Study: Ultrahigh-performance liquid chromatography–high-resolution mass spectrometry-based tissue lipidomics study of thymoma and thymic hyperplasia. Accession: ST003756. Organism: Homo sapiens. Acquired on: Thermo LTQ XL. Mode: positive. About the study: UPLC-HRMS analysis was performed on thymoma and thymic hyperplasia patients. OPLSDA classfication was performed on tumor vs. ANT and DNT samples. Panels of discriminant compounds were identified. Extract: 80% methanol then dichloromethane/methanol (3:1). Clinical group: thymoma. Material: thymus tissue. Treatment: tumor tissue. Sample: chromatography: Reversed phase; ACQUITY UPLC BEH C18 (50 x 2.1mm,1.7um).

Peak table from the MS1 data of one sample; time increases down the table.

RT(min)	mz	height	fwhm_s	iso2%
13.93	809.650	1.5e4	12	-
13.94	813.638	3.3e4	22	-
13.94	857.631	1.0e4	17	-
13.96	843.665	3.4e4	30	-
13.96	356.352	1.5e4	46	-
13.96	813.546	1.0e4	21	-
13.97	892.677	3.0e4	14	-
13.97	200.167	1.6e4	13	-
13.97	815.636	1.3e4	17	-
13.97	824.614	1.0e4	10	-
13.99	691.671	6.2e4	9	11
13.99	688.587	5.3e4	12	-
13.99	628.601	2.7e4	8	-
13.99	1029.951	1.8e4	10	24
13.99	684.568	1.3e4	12	28
13.99	838.629	1.1e4	23	-
14.00	1051.933	1.1e4	8	-
14.02	668.595	3.4e4	10	-
14.02	814.632	2.4e4	27	-
14.03	768.691	1.7e4	50	-
14.05	842.662	7.0e4	29	-
14.05	814.651	3.4e4	18	-
14.05	384.337	3.0e4	11	-
14.05	665.654	1.8e4	6	-
14.05	866.662	1.5e4	14	-
14.05	918.692	1.4e4	14	-
14.05	642.579	1.2e4	10	-
14.05	429.361	1.0e4	14	-
14.06	412.378	3.2e4	37	-
14.06	384.360	3.1e4	27	-
14.06	788.641	1.7e4	18	-
14.08	692.618	6.7e4	9	10
14.08	669.542	5.8e4	9	11
14.08	685.516	4.7e4	8	-
14.08	429.368	1.5e4	25	-
14.08	814.569	1.4e4	44	-
14.08	787.603	1.3e4	9	-
14.09	200.164	1.5e4	8	-
14.11	338.328	1.1e4	11	-
14.11	385.342	1.1e4	11	-
14.13	813.659	7.8e4	11	-
14.13	384.356	3.6e4	30	-
14.13	841.576	1.2e4	44	-
14.13	664.607	1.2e4	9	-
14.14	813.764	1.9e4	11	-
14.14	672.628	1.3e4	10	-
14.14	676.586	1.1e4	10	-
14.14	816.574	1.1e4	61	-
14.16	767.687	4.1e4	46	-
14.16	813.622	2.6e4	15	-
14.16	672.592	2.1e4	15	-
14.16	384.365	1.0e4	14	-
14.17	626.572	1.2e4	14	-
14.19	813.724	5.5e4	7	-
14.19	648.592	2.7e4	9	-
14.19	813.594	1.4e4	18	-
14.20	868.677	5.0e4	17	-
14.22	429.393	1.2e4	22	-
14.23	844.604	1.8e4	70	-
14.23	850.630	1.2e4	8	-
14.25	800.617	7.1e4	8	10
14.25	832.661	2.4e4	8	-
14.25	680.581	2.2e4	7	-
14.25	198.301	2.0e4	20	-
14.25	819.592	1.6e4	74	-
14.28	808.622	7.1e4	10	-
14.28	572.441	1.2e4	42	-
14.28	763.613	1.2e4	7	-
14.28	429.368	1.0e4	16	-
14.30	902.698	5.3e4	10	-
14.30	646.576	1.9e4	7	-
14.31	384.336	3.6e4	11	-
14.31	815.665	1.9e4	8	-
14.31	813.638	1.5e4	6	-
14.31	787.602	1.1e4	6	-
14.33	784.666	4.1e4	8	-
14.33	824.614	3.0e4	8	-
14.33	894.693	2.3e4	18	-
14.33	675.676	1.7e4	17	-
14.33	775.567	1.2e4	54	-
14.33	384.367	1.2e4	55	-
14.34	508.544	1.8e4	7	-
14.34	788.543	1.3e4	48	-
14.34	837.681	1.1e4	9	-
14.34	845.608	1.1e4	49	-
14.34	509.548	1.0e4	7	-
14.36	818.589	3.7e4	60	-
14.36	858.635	2.6e4	9	-
14.36	826.631	1.4e4	13	-
14.36	200.161	1.1e4	6	-
14.37	718.635	8.0e4	7	8
14.37	695.558	4.3e4	7	-
14.37	711.531	2.7e4	8	-
14.37	811.670	2.5e4	6	-
14.39	872.636	2.2e4	16	-
14.41	876.684	8.9e4	11	-
14.41	666.639	2.3e4	7	-
14.41	800.652	2.2e4	10	-
14.41	832.620	1.5e4	11	-
14.41	758.569	1.5e4	58	-
